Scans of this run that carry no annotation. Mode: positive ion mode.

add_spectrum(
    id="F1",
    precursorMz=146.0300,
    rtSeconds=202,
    mass=[128.0499, 101.0412, 129.0564, 91.0542, 129.0488, 118.0655, 131.0705, 77.0344, 115.0622, 117.0649, 130.0694, 132.0645],
    y=[100, 31, 10, 8, 6, 4, 4, 4, 4, 4, 3, 3]
)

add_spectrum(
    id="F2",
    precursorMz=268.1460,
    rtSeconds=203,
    mass=[209.1298, 141.0643, 109.1041, 153.0625, 166.1244, 168.1027, 98.0624, 107.0876, 139.0919, 183.0924, 126.0991, 79.0582, 138.0986, 151.0730, 112.0985, 115.0640, 251.1916, 141.0752, 174.0938, 204.1352, 122.1000, 106.0659],
    y=[100, 89, 29, 26, 24, 18, 17, 17, 17, 17, 16, 16, 15, 15, 15, 14, 14, 14, 14, 14, 14, 13]
)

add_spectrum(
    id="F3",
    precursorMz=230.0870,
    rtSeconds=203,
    mass=[136.0752, 184.1108, 212.1067, 168.0869, 197.0894, 137.0982, 144.1000, 130.0666, 117.0789, 158.0991, 108.0429, 143.0743, 91.0609, 213.1074, 96.0862, 216.0905, 143.0856, 108.0486, 169.0912, 154.0687, 144.0822, 188.1030],
    y=[100, 33, 29, 24, 24, 19, 18, 17, 17, 14, 13, 13, 12, 12, 11, 11, 11, 11, 11, 10, 10, 10]
)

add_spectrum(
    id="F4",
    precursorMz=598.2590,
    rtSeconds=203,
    mass=[436.2242, 535.1119, 417.2176, 448.1523, 298.1813, 358.2144, 155.1232, 395.1143, 175.1190, 86.0973, 419.1990, 287.1604, 305.1313, 307.1327, 329.0790, 474.3198, 111.0703, 549.2921, 549.7513, 140.0568, 572.3228, 578.4907],
    y=[100, 51, 49, 47, 44, 34, 34, 33, 32, 28, 27, 26, 25, 23, 23, 23, 22, 21, 21, 20, 20, 20]
)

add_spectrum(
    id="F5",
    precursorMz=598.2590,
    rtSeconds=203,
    mass=[278.6917, 523.1061, 389.1796, 456.2264, 437.0933, 476.1940, 405.1385, 386.6630, 418.2552, 226.0858, 142.0852, 152.0796, 389.1301, 434.0840, 127.0698, 256.0547, 293.1587, 330.0887, 405.6593, 589.8150, 290.9356, 342.2202],
    y=[100, 55, 51, 49, 44, 44, 43, 41, 40, 38, 37, 37, 37, 37, 35, 35, 35, 35, 35, 35, 34, 34]
)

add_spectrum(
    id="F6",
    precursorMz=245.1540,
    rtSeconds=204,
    mass=[86.0955, 135.1075, 86.1029, 118.0623, 117.9856, 185.1279, 120.0754, 187.1272, 105.0404, 186.1363, 128.0605, 130.0641, 200.0712, 160.0648, 144.0983, 200.1460, 95.0525, 164.0473, 186.1124, 111.0838, 146.0698, 109.0726],
    y=[100, 24, 23, 20, 14, 14, 13, 13, 13, 13, 13, 13, 12, 12, 12, 12, 12, 11, 11, 11, 11, 10]
)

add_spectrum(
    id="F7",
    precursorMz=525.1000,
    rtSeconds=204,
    mass=[229.0478, 391.1010, 409.1118, 363.0594, 207.0674, 247.0606, 328.1536, 364.0830, 410.1101, 207.0774, 157.0249, 328.1908, 329.1930, 233.1610, 507.1080, 508.2475, 244.1327, 157.0073, 508.1164, 453.7366, 329.2075, 158.0961],
    y=[100, 77, 60, 40, 26, 21, 15, 15, 14, 14, 14, 13, 13, 12, 11, 11, 10, 10, 10, 10, 10, 9]
)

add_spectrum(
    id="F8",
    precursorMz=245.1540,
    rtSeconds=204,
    mass=[86.0978, 117.0684, 245.1513, 169.0785, 136.0422, 153.0780, 193.1058, 91.0553, 132.0994, 135.1034, 200.1505, 187.1317, 164.0619, 163.0522, 145.0798, 107.0746, 161.0455, 134.1018, 149.0224, 170.0994, 87.1038, 171.1079],
    y=[100, 16, 11, 9, 9, 8, 8, 7, 7, 7, 7, 7, 6, 5, 5, 5, 5, 5, 5, 5, 5, 4]
)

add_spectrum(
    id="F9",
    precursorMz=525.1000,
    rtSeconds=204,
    mass=[409.1142, 229.0473, 157.0152, 247.0567, 363.0815, 229.0619, 391.0977, 380.7216, 363.0524, 391.1142, 366.1190, 410.1249, 188.1392, 299.1572, 146.0664, 507.3379, 87.0450, 289.1167, 206.1509, 207.0637, 460.1510, 173.1237],
    y=[100, 58, 50, 31, 31, 30, 27, 27, 25, 24, 22, 20, 20, 19, 18, 18, 18, 18, 17, 16, 16, 16]
)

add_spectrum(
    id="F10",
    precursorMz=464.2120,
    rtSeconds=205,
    mass=[195.0651, 209.0723, 308.1711, 405.1511, 195.0862, 84.0522, 348.1719, 151.0399, 287.0981, 195.9870, 137.0658, 211.0223, 324.1105, 280.1862, 95.0323, 115.0884, 136.0455, 197.0267, 315.1046, 224.0874, 386.2236, 247.1112],
    y=[100, 14, 11, 8, 8, 7, 7, 7, 6, 6, 6, 6, 6, 6, 6, 6, 5, 5, 5, 5, 5, 5]
)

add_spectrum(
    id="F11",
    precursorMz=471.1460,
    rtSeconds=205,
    mass=[114.0892, 239.0944, 228.1630, 223.1457, 255.0770, 471.1448, 186.1187, 226.1291, 130.0526, 272.1474, 411.1068, 185.1616, 435.3314, 333.0493, 336.1221, 88.0787, 174.0926, 240.2045, 322.2635, 331.0886, 412.2087, 242.1287],
    y=[100, 94, 77, 68, 66, 62, 61, 61, 56, 53, 53, 49, 49, 48, 47, 46, 46, 46, 46, 46, 46, 45]
)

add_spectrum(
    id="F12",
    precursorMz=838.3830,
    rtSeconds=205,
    mass=[838.3867, 622.1459, 793.9039, 528.7296, 391.1469, 544.1448, 209.0791, 167.0817, 441.2639, 469.1281, 616.1352, 749.3780, 792.2846, 604.1448, 795.2188, 785.3046, 792.2576, 675.7513, 804.3221, 574.1277, 629.9689, 734.6324],
    y=[100, 3, 2, 2, 2, 2, 2, 2, 2, 2, 2, 1, 1, 1, 1, 1, 1, 1, 1, 1, 1, 1]
)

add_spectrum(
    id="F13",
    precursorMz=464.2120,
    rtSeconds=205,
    mass=[195.0715, 195.0608, 178.0404, 151.0372, 405.1637, 393.2448, 184.0750, 308.1890, 419.1635, 206.0876, 242.2006, 131.0933, 359.2195, 207.0605, 373.1258, 372.0496, 224.1020, 361.1848, 277.0076, 342.1459, 299.2027, 287.9881],
    y=[100, 80, 38, 22, 21, 16, 16, 16, 15, 14, 13, 13, 12, 12, 12, 12, 11, 11, 11, 11, 10, 10]
)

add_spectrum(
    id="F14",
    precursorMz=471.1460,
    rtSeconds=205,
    mass=[454.3488, 392.2488, 128.0814, 210.1481, 218.0998, 149.0301, 428.2284, 110.0716, 159.0782, 453.3541, 228.1615, 372.1084, 372.2690, 239.0954, 114.0961, 336.0728, 356.2312, 120.0848, 227.0977, 116.0730, 200.1380, 340.2562],
    y=[100, 57, 51, 51, 51, 49, 49, 47, 47, 45, 41, 37, 37, 35, 35, 35, 35, 34, 34, 33, 33, 33]
)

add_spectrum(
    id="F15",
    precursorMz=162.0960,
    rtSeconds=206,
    mass=[146.0961, 121.0895, 147.1051, 131.0724, 134.0935, 132.0819, 91.0549, 106.0633, 147.0950, 130.0650, 120.0762, 132.0770, 120.0825, 79.0562, 80.0467, 132.0955, 115.0552, 146.0625, 145.0958, 107.0819],
    y=[100, 12, 11, 11, 8, 8, 7, 7, 5, 5, 4, 4, 4, 4, 3, 3, 3, 3, 3, 3]
)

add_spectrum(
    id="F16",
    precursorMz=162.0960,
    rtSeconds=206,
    mass=[146.0955, 146.1078, 147.1046, 121.0872, 132.0868, 147.0954, 130.0680, 131.0724, 132.0775, 131.0789, 121.0984, 115.0533, 120.0833, 133.0865, 121.0713, 133.0586, 92.0276, 131.0658, 91.0529, 120.0774, 127.0600, 135.1040],
    y=[100, 38, 32, 30, 13, 12, 11, 11, 11, 11, 9, 8, 8, 8, 7, 7, 7, 6, 6, 6, 5, 4]
)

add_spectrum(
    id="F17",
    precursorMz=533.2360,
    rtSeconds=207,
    mass=[474.1498, 250.0681, 515.3152, 336.1928, 336.1788, 213.0862, 177.0551, 246.1154, 114.1066, 476.6537, 484.7135, 129.1062, 337.2001, 516.1647, 256.1979, 140.0874, 516.2374, 306.0184, 82.0793, 477.6814, 199.1117, 339.6675],
    y=[100, 64, 64, 59, 52, 42, 38, 38, 38, 36, 36, 36, 34, 33, 31, 30, 30, 29, 28, 28, 27, 27]
)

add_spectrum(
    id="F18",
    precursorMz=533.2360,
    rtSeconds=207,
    mass=[336.1818, 318.1511, 485.2541, 469.7378, 516.1836, 337.1867, 175.1339, 371.1123, 398.2739, 480.2204, 307.1110, 158.1438, 294.0681, 302.0981, 319.1245, 368.1862, 172.1121, 276.0309, 481.2422, 158.0943, 251.0929, 169.1380],
    y=[100, 98, 66, 50, 49, 49, 35, 34, 33, 30, 30, 29, 28, 27, 26, 25, 25, 25, 25, 24, 24, 24]
)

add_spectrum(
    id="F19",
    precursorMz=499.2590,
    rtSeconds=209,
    mass=[395.2647, 395.2768, 482.2722, 211.1543, 439.2786, 439.2560, 481.2693, 175.1159, 432.1902, 482.1753, 396.2746, 154.0885, 422.2191, 213.0928, 456.2203, 146.0581, 258.1546, 256.1505, 182.0818, 330.1797, 393.1788, 403.1437],
    y=[100, 90, 82, 70, 63, 61, 49, 47, 42, 40, 39, 37, 36, 32, 31, 30, 29, 27, 25, 25, 25, 25]
)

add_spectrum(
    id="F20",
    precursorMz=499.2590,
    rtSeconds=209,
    mass=[395.2654, 439.2521, 175.1176, 439.2686, 211.1555, 70.0637, 228.0633, 368.1879, 201.0609, 358.2189, 440.2607, 192.1232, 394.1472, 130.0849, 156.0780, 456.2780, 325.1743, 438.2061, 260.0979, 175.1275, 143.1146, 422.2202],
    y=[100, 75, 60, 59, 59, 42, 39, 39, 36, 35, 34, 32, 29, 27, 26, 25, 24, 24, 23, 23, 22, 22]
)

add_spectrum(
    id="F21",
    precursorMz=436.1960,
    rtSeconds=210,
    mass=[301.1597, 187.0374, 155.1195, 265.0841, 172.1451, 265.0968, 107.0507, 151.0377, 247.0770, 348.1263, 361.1140, 171.0408, 258.1161, 302.1530, 256.0964, 170.0834, 152.0642, 124.0854, 208.0953, 176.1085, 349.1223, 176.1172],
    y=[100, 61, 57, 53, 35, 34, 27, 25, 18, 15, 13, 13, 12, 9, 9, 9, 8, 8, 8, 8, 7, 7]
)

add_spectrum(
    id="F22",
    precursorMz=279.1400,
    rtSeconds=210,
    mass=[201.0481, 120.0819, 202.0509, 86.0980, 121.0853, 173.0550, 103.0573, 262.1841],
    y=[100, 66, 13, 7, 7, 5, 4, 3]
)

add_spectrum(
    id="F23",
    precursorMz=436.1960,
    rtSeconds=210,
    mass=[152.0738, 187.0437, 265.0821, 265.0910, 301.1503, 151.0360, 301.1608, 151.0455, 266.0959, 172.1459, 98.0976, 247.0785, 175.1209, 348.1229, 400.2008, 123.0728, 170.0840, 107.0453, 256.1356, 86.0779, 336.1281, 229.0978],
    y=[100, 95, 74, 73, 70, 69, 57, 45, 42, 42, 39, 38, 33, 31, 31, 29, 28, 26, 24, 24, 24, 22]
)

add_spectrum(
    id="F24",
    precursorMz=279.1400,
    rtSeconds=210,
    mass=[201.0472, 120.0821, 202.0481, 86.0972, 103.0544, 202.0596, 121.0856, 121.0930, 173.0547, 164.0405, 198.1254],
    y=[100, 48, 9, 7, 6, 5, 5, 4, 3, 3, 3]
)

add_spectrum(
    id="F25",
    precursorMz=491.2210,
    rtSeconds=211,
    mass=[151.0385, 311.2302, 311.2401, 251.2112, 274.1384, 223.1576, 251.2248, 443.2341, 234.1277, 329.2550, 234.1103, 314.1141, 312.2326, 426.2036, 236.1414, 343.1232, 168.1396, 178.0072, 433.2033, 277.1242, 325.1046, 330.2650],
    y=[100, 53, 39, 33, 23, 22, 18, 18, 17, 16, 16, 15, 15, 15, 14, 14, 14, 14, 14, 13, 13, 12]
)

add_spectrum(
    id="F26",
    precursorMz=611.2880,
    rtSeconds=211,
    mass=[535.3560, 451.1783, 378.2386, 521.2123, 477.2267, 551.2723, 275.0998, 287.0584, 116.0749, 272.1671, 163.0661, 527.2995, 441.2208, 512.0960, 287.1393, 603.1811, 497.1717, 487.2007, 208.0764, 215.1061, 99.0459, 503.2191],
    y=[100, 96, 83, 81, 78, 78, 72, 69, 65, 65, 64, 64, 62, 60, 57, 57, 54, 53, 51, 47, 46, 46]
)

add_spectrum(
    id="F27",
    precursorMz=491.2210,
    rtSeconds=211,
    mass=[311.2283, 343.1196, 311.2471, 151.0429, 173.0450, 313.1061, 312.2323, 227.0839, 222.1828, 426.2019, 426.2159, 380.1359, 344.1200, 287.1316, 314.1105, 364.9434, 420.2585, 223.1862, 232.2044, 221.1279, 383.1869, 449.2075],
    y=[100, 84, 43, 42, 41, 28, 26, 24, 23, 22, 22, 19, 18, 17, 17, 17, 17, 16, 16, 16, 15, 15]
)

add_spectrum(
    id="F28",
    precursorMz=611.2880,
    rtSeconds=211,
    mass=[287.0670, 223.1652, 398.2061, 524.7369, 99.0432, 134.0444, 126.0621, 181.0431, 593.2640, 552.2392, 225.1064, 385.2462, 136.0829, 377.0797, 518.1316, 451.7601, 231.1922, 450.2378, 495.2349, 532.2731, 225.0965, 522.2990],
    y=[100, 55, 52, 43, 41, 41, 38, 38, 38, 37, 36, 36, 34, 32, 32, 31, 30, 30, 28, 28, 28, 26]
)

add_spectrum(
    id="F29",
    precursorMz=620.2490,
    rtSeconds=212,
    mass=[561.2026, 561.1833, 562.1945, 381.1352, 503.2505, 241.1489, 410.2150, 557.1368, 587.2445, 504.2516, 531.2072, 543.1750, 503.2286, 217.0881, 506.1745, 564.7364, 426.1791, 101.0732, 263.1407, 416.3951, 558.0631, 429.1870],
    y=[100, 40, 37, 23, 17, 7, 7, 6, 6, 5, 5, 5, 5, 5, 5, 4, 4, 4, 4, 4, 4, 4]
)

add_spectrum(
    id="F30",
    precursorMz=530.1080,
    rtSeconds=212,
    mass=[306.0585, 306.0670, 409.1184, 175.1165, 162.0095, 169.1422, 376.2371, 409.1004, 369.1678, 242.1370, 276.1833, 207.0592, 114.0595, 330.1082, 512.2066, 213.0879, 240.1975, 277.0871, 399.1133, 417.1940, 221.0879, 513.2043],
    y=[100, 36, 35, 25, 24, 18, 18, 18, 17, 17, 16, 16, 15, 14, 14, 13, 13, 13, 13, 13, 12, 12]
)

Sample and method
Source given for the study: cover crops
Preparation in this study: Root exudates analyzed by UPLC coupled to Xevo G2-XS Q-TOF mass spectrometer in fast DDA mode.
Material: root exudate
Dataset: CoverCrop RootExudates LCMS/MS DDA
